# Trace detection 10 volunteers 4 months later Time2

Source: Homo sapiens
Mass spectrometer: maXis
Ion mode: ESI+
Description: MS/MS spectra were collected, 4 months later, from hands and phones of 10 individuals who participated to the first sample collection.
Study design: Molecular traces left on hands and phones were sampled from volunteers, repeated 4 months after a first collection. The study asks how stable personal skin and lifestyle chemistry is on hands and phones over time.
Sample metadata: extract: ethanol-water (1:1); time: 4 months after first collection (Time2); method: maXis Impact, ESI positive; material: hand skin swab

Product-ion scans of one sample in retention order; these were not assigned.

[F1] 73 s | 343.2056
# big peaks [>20%]
183.099 / 341.267
# mid-size peaks [5-20%]
105.032 / 141.045 / 163.071 / 165.086 / 173.085 / 184.096 / 205.115 / 213.037 / 228.119 / 229.111 / 238.039 / 239.130 / 291.719 / 303.037 / 303.169 / 316.148

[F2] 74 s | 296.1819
# big peaks [>20%]
79.057 / 86.120 / 114.088 / 182.075 / 183.099 / 184.097 / 228.086 / 231.098 / 233.072 / 235.036 / 235.118 / 237.033 / 259.124 / 261.078 / 268.110 / 274.097 / 288.026 / 292.896

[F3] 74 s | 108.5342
# big peaks [>20%]
84.962 / 94.901 / 98.015 / 105.035

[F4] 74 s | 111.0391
# big peaks [>20%]
77.995 / 83.049 / 87.003 / 88.019 / 91.025 / 97.028 / 98.023 / 99.012 / 100.011 / 100.031 / 102.946 / 106.028

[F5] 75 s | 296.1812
# big peaks [>20%]
109.066 / 136.079 / 143.128 / 148.114 / 153.091 / 171.100 / 182.919 / 183.099 / 184.101 / 214.140 / 215.022 / 221.032 / 231.113 / 236.090 / 255.052 / 257.246 / 267.078
# mid-size peaks [5-20%]
109.104

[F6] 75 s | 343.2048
# big peaks [>20%]
181.082 / 183.097 / 193.053 / 199.090 / 205.138 / 228.143 / 235.088 / 252.035 / 327.184
# mid-size peaks [5-20%]
105.037 / 141.869 / 163.077 / 169.055 / 182.854 / 228.116 / 228.979 / 251.009 / 327.220

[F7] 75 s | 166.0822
# big peaks [>20%]
84.961 / 86.975 / 102.972 / 113.053 / 114.033 / 117.077 / 123.035 / 125.986 / 128.986 / 132.081 / 133.009 / 133.974 / 143.994 / 147.089 / 148.934 / 149.057 / 161.065 / 166.083

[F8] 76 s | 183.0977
# big peaks [>20%]
183.099
# mid-size peaks [5-20%]
97.968 / 141.958 / 146.106 / 159.967
# small peaks [<5%]
101.963 / 108.009 / 117.985 / 123.057 / 137.070 / 142.011 / 147.079 / 154.048 / 155.107 / 158.925 / 159.056 / 161.101 / 161.968

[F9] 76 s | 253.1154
# big peaks [>20%]
99.119 / 118.044 / 120.083 / 134.062 / 136.988 / 143.104 / 149.109 / 156.036 / 163.148 / 166.089 / 186.093 / 189.009 / 195.095 / 207.102 / 232.043 / 235.051 / 244.139 / 253.114

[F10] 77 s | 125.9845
# big peaks [>20%]
79.016 / 84.958 / 98.999 / 102.972 / 106.990 / 124.036
# mid-size peaks [5-20%]
81.064 / 97.989

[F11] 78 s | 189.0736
# big peaks [>20%]
101.001 / 106.034 / 116.003 / 118.042 / 118.064 / 125.983 / 141.962 / 143.972 / 144.080 / 144.109 / 146.061 / 147.065 / 147.988 / 160.985 / 167.046 / 170.061 / 179.064 / 187.129

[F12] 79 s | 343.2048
# big peaks [>20%]
183.099
# mid-size peaks [5-20%]
123.057 / 155.068 / 157.082 / 163.079 / 164.077 / 165.071 / 183.132 / 184.103 / 188.069 / 193.075 / 260.975 / 277.093 / 283.058 / 303.020 / 307.202 / 308.910 / 327.206

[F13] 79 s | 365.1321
# big peaks [>20%]
147.098 / 170.968 / 171.025 / 183.098 / 188.079 / 203.071 / 205.097 / 208.087 / 208.860 / 209.070 / 217.123 / 220.031 / 243.067 / 245.069 / 251.094 / 311.062 / 317.983 / 365.136

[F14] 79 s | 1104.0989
# big peaks [>20%]
183.100 / 184.103 / 185.111 / 308.977 / 399.110 / 623.167 / 678.000 / 699.924 / 803.060 / 842.938 / 878.300 / 916.918 / 944.018 / 968.363 / 971.090
# mid-size peaks [5-20%]
211.165 / 413.256 / 867.188

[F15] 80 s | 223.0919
# big peaks [>20%]
95.091 / 166.083 / 177.111 / 191.017 / 223.092
# mid-size peaks [5-20%]
109.097 / 113.969 / 121.109 / 134.941 / 141.017 / 156.093 / 165.084 / 167.071 / 181.064 / 181.088 / 201.082 / 205.161 / 207.104

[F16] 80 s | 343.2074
# big peaks [>20%]
173.085 / 183.098
# mid-size peaks [5-20%]
114.093 / 141.083 / 155.065 / 157.082 / 164.078 / 181.085 / 184.987 / 199.094 / 214.918 / 228.126 / 233.084 / 255.007 / 273.086 / 299.128 / 303.121 / 327.113

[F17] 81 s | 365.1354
# big peaks [>20%]
109.097 / 130.066 / 141.954 / 167.038 / 183.097 / 183.126 / 185.060 / 188.064 / 205.094 / 251.097 / 253.113 / 279.135 / 297.224 / 307.108 / 307.136 / 320.106 / 346.131 / 365.140

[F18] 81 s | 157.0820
# big peaks [>20%]
157.083
# mid-size peaks [5-20%]
87.048 / 95.974 / 97.987 / 111.073 / 114.054 / 116.104 / 121.062 / 133.975 / 135.032 / 138.964 / 139.041 / 139.079 / 139.116 / 139.981 / 143.014 / 147.026

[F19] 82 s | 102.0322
# big peaks [>20%]
79.016 / 88.022 / 97.027
# mid-size peaks [5-20%]
84.080 / 84.957 / 88.090 / 91.025 / 100.029

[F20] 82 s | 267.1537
# big peaks [>20%]
121.082 / 133.098 / 136.084 / 142.064 / 144.099 / 161.078 / 175.049 / 177.122 / 179.010 / 184.097 / 185.016 / 203.017 / 220.069 / 220.908 / 244.039 / 249.136 / 257.077 / 267.156

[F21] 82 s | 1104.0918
# big peaks [>20%]
150.964 / 183.099 / 184.011 / 184.095 / 339.146 / 525.051 / 607.032 / 647.536 / 843.579 / 886.002 / 897.657 / 943.982
# mid-size peaks [5-20%]
76.967 / 181.083 / 385.034 / 595.961 / 690.509 / 730.903

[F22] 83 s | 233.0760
# big peaks [>20%]
97.067 / 103.039 / 105.039 / 109.041 / 111.048 / 144.960 / 151.076 / 156.068 / 158.918 / 174.988 / 185.054 / 187.014 / 189.045 / 208.978 / 209.036 / 215.119 / 216.057 / 233.075

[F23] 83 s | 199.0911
# big peaks [>20%]
86.094 / 115.045 / 116.950 / 126.033 / 130.999 / 136.018 / 139.076 / 152.076 / 157.981 / 159.961 / 169.076 / 176.971 / 180.074 / 180.226 / 181.037 / 182.981 / 183.101 / 195.004

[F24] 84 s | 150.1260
# big peaks [>20%]
150.127
# mid-size peaks [5-20%]
132.005 / 135.103 / 147.055
# small peaks [<5%]
86.949 / 88.014 / 105.985 / 107.002 / 107.070 / 109.991 / 110.008 / 114.983 / 122.028 / 122.059 / 128.021 / 134.041 / 136.107 / 139.060

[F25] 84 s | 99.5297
# big peaks [>20%]
82.011 / 91.910 / 97.028

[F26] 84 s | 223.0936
# big peaks [>20%]
85.100 / 120.081 / 149.026 / 166.083 / 167.089 / 181.922 / 183.021 / 183.100 / 201.085 / 223.095
# mid-size peaks [5-20%]
95.974 / 99.082 / 105.026 / 111.046 / 114.919 / 126.966 / 141.947 / 159.973

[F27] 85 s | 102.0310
# big peaks [>20%]
79.015 / 88.022 / 97.028
# mid-size peaks [5-20%]
75.008 / 80.070 / 84.003 / 84.957 / 89.050 / 91.027 / 91.929 / 100.034
# small peaks [<5%]
99.911

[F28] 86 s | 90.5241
# big peaks [>20%]
79.017 / 79.519 / 88.021 / 90.523
# mid-size peaks [5-20%]
80.529 / 86.569 / 88.523

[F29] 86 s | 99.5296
# big peaks [>20%]
74.937 / 79.015 / 88.020 / 88.956 / 97.026

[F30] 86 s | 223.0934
# big peaks [>20%]
114.056 / 120.082 / 120.953 / 141.965 / 166.089 / 167.040 / 181.120 / 183.097 / 185.008 / 194.119 / 201.121 / 205.013 / 213.101 / 217.030 / 223.095
# mid-size peaks [5-20%]
97.968 / 164.077 / 205.061

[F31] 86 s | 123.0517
# big peaks [>20%]
79.016 / 81.022 / 84.013 / 88.024 / 90.885 / 91.025 / 91.109 / 97.026 / 99.884 / 100.983 / 101.875 / 102.029 / 104.009 / 104.050 / 106.026 / 107.858 / 113.959

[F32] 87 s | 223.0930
# big peaks [>20%]
111.041 / 114.084 / 120.078 / 121.095 / 139.069 / 166.087 / 172.073 / 177.116 / 183.064 / 183.102 / 191.034 / 198.946 / 199.052 / 207.104 / 223.097
# mid-size peaks [5-20%]
159.969 / 181.091 / 204.093

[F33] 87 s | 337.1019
# big peaks [>20%]
95.056 / 175.036 / 180.096 / 181.064 / 183.091 / 188.064 / 199.033 / 207.101 / 223.096 / 225.115 / 247.083 / 253.022 / 262.096 / 283.179 / 285.283 / 313.052 / 314.146 / 337.101

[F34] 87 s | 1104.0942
# big peaks [>20%]
183.100 / 184.101 / 944.028
# mid-size peaks [5-20%]
181.078 / 182.094 / 183.132 / 185.797 / 341.161 / 383.879 / 437.963 / 558.202 / 608.435 / 612.920 / 616.187 / 626.660 / 944.116 / 987.101 / 1101.910

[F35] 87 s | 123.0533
# big peaks [>20%]
83.018 / 84.962 / 88.020 / 91.019 / 97.028 / 100.031 / 123.056
# mid-size peaks [5-20%]
82.011 / 82.023

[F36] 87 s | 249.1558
# big peaks [>20%]
96.054 / 108.956 / 120.090 / 136.072 / 159.116 / 182.147 / 183.103 / 185.095 / 188.072 / 191.023 / 199.058 / 204.096 / 207.095 / 221.779 / 231.058 / 237.164 / 237.974 / 249.153

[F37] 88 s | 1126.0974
# big peaks [>20%]
170.058 / 188.069 / 189.072 / 205.095 / 206.109 / 233.869 / 283.142 / 508.448 / 637.518 / 639.957 / 714.744 / 731.980 / 753.425 / 909.569 / 922.000 / 923.023 / 923.995 / 969.572

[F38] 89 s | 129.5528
# big peaks [>20%]
84.958 / 101.057 / 111.012 / 111.044 / 112.008 / 118.007 / 118.044 / 119.069 / 119.905 / 128.018

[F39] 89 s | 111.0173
# big peaks [>20%]
79.016 / 83.088 / 84.051 / 86.999 / 88.001 / 88.023 / 91.021 / 96.004 / 97.011 / 97.026 / 99.012 / 109.018 / 109.033
# mid-size peaks [5-20%]
100.007

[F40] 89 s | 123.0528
# big peaks [>20%]
82.024 / 84.900 / 88.022 / 91.033 / 95.083 / 97.029 / 100.037 / 102.032 / 104.007 / 105.071 / 106.014 / 106.030 / 116.065 / 118.040 / 123.054
# mid-size peaks [5-20%]
113.017 / 120.046
# small peaks [<5%]
118.025

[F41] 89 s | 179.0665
# big peaks [>20%]
113.963 / 115.052 / 116.972 / 119.080 / 120.081 / 121.104 / 132.002 / 137.067 / 138.064 / 143.110 / 150.011 / 157.034 / 160.929 / 161.050 / 171.085 / 171.145 / 176.064 / 179.063

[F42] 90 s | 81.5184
# big peaks [>20%]
79.017 / 79.519

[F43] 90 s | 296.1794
# big peaks [>20%]
182.083 / 183.098
# mid-size peaks [5-20%]
86.098 / 136.074 / 165.048 / 171.059 / 171.121 / 180.093 / 184.102 / 188.036 / 208.880 / 223.052 / 231.095 / 235.103 / 239.234 / 255.084 / 256.905 / 257.135

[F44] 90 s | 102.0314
# big peaks [>20%]
79.017 / 88.022 / 97.028
# mid-size peaks [5-20%]
89.023 / 90.021 / 91.026 / 95.006 / 99.024 / 100.031
# small peaks [<5%]
88.975 / 90.913

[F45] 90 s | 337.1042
# big peaks [>20%]
121.093 / 165.060 / 187.104 / 188.070 / 191.114 / 195.099 / 217.079 / 223.097 / 225.066 / 225.112 / 234.228 / 237.128 / 253.096 / 267.006 / 311.058 / 311.185 / 335.140 / 337.102

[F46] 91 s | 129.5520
# big peaks [>20%]
100.037 / 111.004 / 114.095 / 115.113 / 118.010 / 118.045 / 127.009 / 127.052

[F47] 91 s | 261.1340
# big peaks [>20%]
148.053 / 184.086 / 186.009 / 189.121 / 196.031 / 217.078 / 244.117 / 261.137
# mid-size peaks [5-20%]
107.086 / 130.046 / 171.080 / 174.991 / 198.048 / 215.026 / 216.049 / 231.998 / 235.030 / 245.078

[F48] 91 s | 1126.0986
# big peaks [>20%]
188.068 / 189.075 / 203.048 / 205.096 / 206.094 / 263.056 / 265.139 / 804.453 / 811.570 / 921.998 / 922.090
# mid-size peaks [5-20%]
127.056 / 318.132 / 451.951 / 696.862 / 922.970 / 969.144 / 1063.990

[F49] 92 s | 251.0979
# big peaks [>20%]
109.097 / 125.096 / 136.072 / 139.034 / 145.102 / 148.051 / 169.130 / 181.002 / 183.094 / 198.054 / 206.961 / 230.122 / 232.070 / 233.184 / 235.155 / 236.139 / 247.055 / 251.099

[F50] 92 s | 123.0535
# big peaks [>20%]
79.018 / 82.023 / 88.020 / 90.018 / 91.023 / 100.031 / 102.031 / 106.038 / 111.041 / 121.032 / 123.052
# mid-size peaks [5-20%]
113.060

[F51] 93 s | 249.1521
# big peaks [>20%]
100.987 / 136.071 / 157.069 / 198.132 / 206.137 / 216.098 / 223.111 / 233.084 / 235.100 / 237.146 / 246.170
# mid-size peaks [5-20%]
137.072 / 138.172 / 147.040 / 152.985 / 163.021 / 213.037 / 230.947

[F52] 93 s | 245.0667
# big peaks [>20%]
97.026 / 105.028 / 132.026 / 132.092 / 151.079 / 171.106 / 172.964 / 181.053 / 190.143 / 191.912 / 199.060 / 205.092 / 210.145 / 216.054 / 217.071 / 227.054 / 229.123 / 245.067

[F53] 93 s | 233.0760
# big peaks [>20%]
87.098 / 118.085 / 118.969 / 125.092 / 154.996 / 173.113 / 175.069 / 186.071 / 193.113 / 195.970 / 203.139 / 206.040 / 209.021 / 211.061 / 212.140 / 230.998 / 233.077
# mid-size peaks [5-20%]
115.083

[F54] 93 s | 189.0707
# big peaks [>20%]
94.100 / 95.085 / 97.971 / 102.954 / 105.032 / 118.065 / 143.102 / 144.080 / 146.058 / 147.059 / 168.024 / 169.019 / 170.063 / 173.966 / 179.071 / 189.072
# mid-size peaks [5-20%]
165.961 / 167.965

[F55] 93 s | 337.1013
# big peaks [>20%]
146.057 / 166.092 / 169.218 / 175.035 / 181.048 / 181.090 / 183.091 / 184.105 / 187.979 / 188.066 / 205.095 / 211.061 / 245.063 / 252.139 / 288.911 / 289.094 / 331.221 / 337.106

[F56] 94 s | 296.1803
# big peaks [>20%]
183.098 / 184.105 / 277.122
# mid-size peaks [5-20%]
85.098 / 115.085 / 123.044 / 125.103 / 136.070 / 141.088 / 167.107 / 208.978 / 215.087 / 233.185 / 239.235 / 243.163 / 245.175 / 267.074 / 289.206

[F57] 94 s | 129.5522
# big peaks [>20%]
88.976 / 95.082 / 100.034 / 109.043 / 113.053 / 113.842 / 115.149 / 115.967 / 116.012 / 127.016 / 127.052

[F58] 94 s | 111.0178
# big peaks [>20%]
79.018 / 87.001 / 88.020 / 91.025 / 91.964 / 97.007 / 97.028 / 97.948 / 98.004 / 99.012 / 100.014

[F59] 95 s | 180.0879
# big peaks [>20%]
107.047 / 110.081 / 123.039 / 125.099 / 126.971 / 130.026 / 137.023 / 138.038 / 139.006 / 147.031 / 154.989 / 158.109 / 164.070 / 168.035 / 168.076 / 170.043 / 171.084 / 174.065

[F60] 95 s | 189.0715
# big peaks [>20%]
117.977 / 118.062 / 144.081 / 146.059 / 189.074
# mid-size peaks [5-20%]
93.072 / 116.059 / 125.987 / 128.068 / 134.037 / 142.069 / 147.060 / 153.057 / 168.001 / 170.057 / 177.058 / 178.058 / 184.119

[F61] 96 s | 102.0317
# big peaks [>20%]
79.017 / 84.960 / 85.041 / 88.022 / 91.026 / 97.001 / 97.026 / 100.031
# mid-size peaks [5-20%]
85.021 / 88.065 / 100.049

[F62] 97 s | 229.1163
# big peaks [>20%]
84.047 / 99.044 / 118.086 / 119.089 / 121.973 / 137.105 / 138.090 / 140.071 / 149.051 / 156.970 / 173.009 / 177.162 / 182.984 / 183.114 / 186.967 / 207.135 / 211.113 / 229.117

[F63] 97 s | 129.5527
# big peaks [>20%]
84.957 / 95.080 / 100.033 / 100.137 / 109.039 / 109.087 / 112.002 / 118.047 / 124.961 / 127.047

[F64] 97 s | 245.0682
# big peaks [>20%]
97.989 / 114.091 / 115.088 / 123.950 / 137.999 / 181.052 / 182.052 / 187.091 / 199.065 / 202.088 / 202.983 / 205.080 / 218.075 / 222.102 / 227.057 / 228.071 / 234.076 / 245.071

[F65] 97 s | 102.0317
# big peaks [>20%]
79.016 / 88.023 / 91.025 / 97.029
# mid-size peaks [5-20%]
84.961 / 87.999 / 100.031

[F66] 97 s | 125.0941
# big peaks [>20%]
83.050 / 84.961 / 91.055 / 110.976 / 125.098
# mid-size peaks [5-20%]
81.071 / 105.067 / 107.932

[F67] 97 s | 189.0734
# big peaks [>20%]
109.064 / 117.065 / 125.090 / 125.986 / 128.140 / 143.074 / 143.119 / 143.992 / 144.088 / 145.995 / 146.012 / 146.062 / 147.007 / 147.024 / 148.064 / 158.021 / 170.057 / 189.075

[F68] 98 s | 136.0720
# big peaks [>20%]
136.074
# mid-size peaks [5-20%]
91.055 / 102.987 / 104.986 / 111.075 / 128.986 / 133.057

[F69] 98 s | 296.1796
# big peaks [>20%]
183.099
# mid-size peaks [5-20%]
120.077 / 121.032 / 125.098 / 131.051 / 146.108 / 165.087 / 182.072 / 184.103 / 199.063 / 207.006 / 230.044 / 230.086 / 244.080 / 255.001 / 255.220 / 274.083 / 280.076

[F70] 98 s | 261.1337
# big peaks [>20%]
132.099 / 183.095 / 198.110 / 261.130
# mid-size peaks [5-20%]
86.092 / 113.062 / 114.084 / 126.098 / 170.120 / 171.080 / 180.098 / 201.966 / 214.032 / 217.045 / 225.108 / 243.027 / 244.121 / 250.070

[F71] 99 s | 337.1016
# big peaks [>20%]
126.098 / 129.973 / 141.128 / 150.065 / 160.044 / 165.086 / 166.080 / 183.094 / 188.075 / 207.055 / 217.094 / 221.041 / 223.094 / 252.996 / 287.067 / 316.048 / 321.000 / 337.104

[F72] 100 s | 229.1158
# big peaks [>20%]
118.085 / 143.999 / 159.968 / 183.113 / 198.128 / 229.116
# mid-size peaks [5-20%]
113.062 / 116.073 / 119.089 / 125.094 / 159.988 / 169.078 / 177.079 / 189.195 / 204.252 / 205.985 / 210.030 / 224.955

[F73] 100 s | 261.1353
# big peaks [>20%]
199.063 / 230.161 / 261.134
# mid-size peaks [5-20%]
86.096 / 125.914 / 132.103 / 150.068 / 162.054 / 163.130 / 180.085 / 181.053 / 183.045 / 217.109 / 221.009 / 221.154 / 226.948 / 244.113 / 245.026

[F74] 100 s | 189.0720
# big peaks [>20%]
143.069 / 144.078 / 145.086 / 146.059 / 147.064 / 189.072
# mid-size peaks [5-20%]
101.991 / 112.017 / 115.052 / 117.975 / 118.040 / 125.989 / 127.054 / 129.971 / 143.107 / 144.003 / 152.949 / 170.057
